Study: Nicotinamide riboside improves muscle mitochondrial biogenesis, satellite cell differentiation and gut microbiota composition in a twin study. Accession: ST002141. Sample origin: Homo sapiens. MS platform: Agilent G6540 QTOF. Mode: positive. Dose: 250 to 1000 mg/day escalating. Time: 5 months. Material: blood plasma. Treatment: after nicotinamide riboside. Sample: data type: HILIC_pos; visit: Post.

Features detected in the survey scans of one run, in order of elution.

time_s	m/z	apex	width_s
698	138.103	6.8e2	13
699	243.206	8.3e2	14
699	172.169	6.0e2	14
699	210.161	5.2e2	4
699	283.282	3.9e2	15
699	141.102	3.9e2	6
699	172.097	3.8e2	5
700	122.055	1.3e3	7
700	665.460	5.9e2	51
700	147.055	5.6e2	6
700	283.176	5.3e2	6
700	454.369	5.0e2	4
700	131.081	4.4e2	21
700	196.150	4.1e2	9
700	256.227	3.8e2	10
700	213.196	7.5e2	15
700	251.183	5.6e2	18
700	408.330	4.7e2	5
700	341.355	4.5e2	10
700	350.292	3.8e2	6
701	497.428	7.3e2	6
701	209.165	6.0e2	13
701	169.087	5.7e2	10
701	200.202	4.0e2	11
701	410.374	3.8e2	4
702	153.101	5.2e2	7
702	185.164	4.5e2	17
702	162.065	4.0e2	10
702	394.165	1.1e3	20
702	309.298	8.2e2	34
702	306.278	5.2e2	4
702	107.071	5.1e2	3
702	352.317	4.6e2	6
702	152.100	4.3e2	7
702	343.296	4.1e2	7
702	182.962	4.0e2	7
703	152.117	6.6e2	5
703	484.410	3.9e2	9
703	542.431	3.8e2	6
703	312.157	4.3e2	4
704	72.044	1.0e3	9
704	337.326	7.0e2	15
704	155.117	6.9e2	6
704	454.375	5.9e2	7
704	74.096	4.8e2	7
704	311.186	3.9e2	10
704	121.088	3.8e2	10
705	378.322	1.0e3	7
705	372.347	5.3e2	17
705	128.107	5.0e2	16
705	703.543	3.8e2	11
705	137.115	1.3e3	13
705	365.344	6.8e2	16
705	440.376	6.2e2	10
706	243.209	9.5e2	27
706	213.142	6.8e2	4
706	288.253	4.6e2	23
706	211.169	5.1e2	15
706	349.296	4.6e2	15
706	716.549	4.4e2	4
707	364.305	6.4e2	9
707	440.385	5.6e2	9
707	142.122	5.2e2	10
707	169.130	3.9e2	13
708	239.150	1.3e3	17
708	181.169	6.6e2	20
708	290.286	6.3e2	25
708	240.198	5.6e2	6
708	272.255	5.0e2	6
708	210.159	4.7e2	8
708	786.203	4.2e2	3
708	224.128	7.7e2	20
708	150.076	6.4e2	12
708	209.160	6.0e2	9
708	352.322	5.4e2	9
708	153.102	4.9e2	15
708	528.425	4.6e2	7
708	367.378	4.4e2	8
708	393.319	4.0e2	5
709	251.155	5.5e2	18
709	392.344	4.2e2	6
709	496.340	4.1e2	5
709	297.240	5.7e2	4
709	294.252	5.2e2	4
710	244.263	5.0e2	49
710	126.110	4.8e2	13
710	252.123	4.2e2	5
710	223.987	4.2e2	7
711	237.233	9.5e2	60
711	266.222	9.0e2	14
711	312.160	5.4e2	6
711	356.075	5.4e2	9
711	184.143	4.8e2	15
711	188.129	4.6e2	7
711	421.351	4.4e2	7
711	679.508	4.1e2	9
711	256.230	3.8e2	6
711	300.202	7.2e2	15
711	213.141	6.2e2	4
711	708.509	4.6e2	41
712	659.510	6.7e2	10
712	183.102	6.4e2	4
712	92.933	5.5e2	40
712	256.178	4.8e2	5
712	226.123	4.6e2	6
712	392.287	4.1e2	6
713	136.051	1.0e3	15
713	223.217	5.8e2	15
713	542.428	5.7e2	10
713	453.349	4.2e2	8
713	629.507	4.8e2	12
714	279.158	6.8e2	9
714	133.077	6.7e2	13
714	209.165	6.4e2	9
714	365.345	6.4e2	8
714	422.348	5.3e2	26
714	167.118	4.9e2	8
714	178.123	4.8e2	9
714	566.570	4.1e2	31
714	164.145	4.0e2	2
714	282.280	1.4e3	21
714	242.220	8.4e2	16
714	216.195	6.1e2	12
714	484.400	5.7e2	13
714	225.123	5.6e2	4
714	312.156	5.3e2	5
714	230.176	5.0e2	6
714	466.374	4.3e2	9
714	263.084	4.0e2	4
715	197.127	4.7e2	9
715	147.055	4.5e2	6
716	316.320	8.4e2	13
716	528.433	4.5e2	2
716	169.132	4.5e2	10
716	746.559	4.0e2	4
716	256.174	5.4e2	3
716	496.341	4.6e2	3
716	563.463	3.8e2	5
717	309.298	8.9e2	24
717	364.310	7.4e2	5
717	138.101	5.8e2	7
717	337.328	9.9e2	25
717	137.070	8.5e2	4
717	172.097	7.0e2	7
717	369.347	5.5e2	26
717	149.023	5.2e2	6
717	235.134	5.0e2	9
718	243.206	6.8e2	4
718	238.188	5.1e2	5
718	240.197	5.0e2	12
718	356.316	4.7e2	4
718	396.359	4.5e2	16
718	226.123	4.2e2	4
718	128.107	4.1e2	9
719	199.128	1.2e3	29
719	280.238	7.2e2	4
719	410.345	6.9e2	9
719	185.164	6.1e2	12
719	255.206	4.8e2	16
719	182.986	4.5e2	7
719	322.285	1.0e3	23
719	266.223	9.6e2	16
719	422.347	7.7e2	2
719	208.170	6.2e2	14
719	202.180	4.8e2	11
719	356.078	4.7e2	7
719	680.511	4.6e2	12
719	341.358	4.5e2	16
720	122.080	1.4e3	10
720	170.153	4.8e2	10
720	297.244	4.7e2	7
720	184.139	3.9e2	9
720	298.247	4.7e2	10
720	133.081	4.7e2	2
720	223.988	4.1e2	16
721	156.139	6.4e2	6
721	496.340	5.5e2	21
721	508.545	3.8e2	18
721	267.169	3.8e2	5
722	333.302	8.3e2	4
722	396.333	7.4e2	8
722	114.065	6.9e2	18
722	372.278	5.5e2	6
722	572.462	4.7e2	16
722	381.340	8.1e2	21
722	400.305	4.7e2	4
723	366.373	1.1e3	37
723	243.209	7.8e2	12
723	200.126	6.5e2	9
723	169.086	5.3e2	13
724	659.514	5.1e2	13
724	110.060	4.9e2	6
724	366.317	4.6e2	7
724	359.095	4.1e2	6
724	305.268	3.8e2	4
725	199.179	7.6e2	7
725	150.076	5.0e2	23
725	211.143	4.7e2	6
725	125.070	4.6e2	9
725	425.366	1.1e3	20
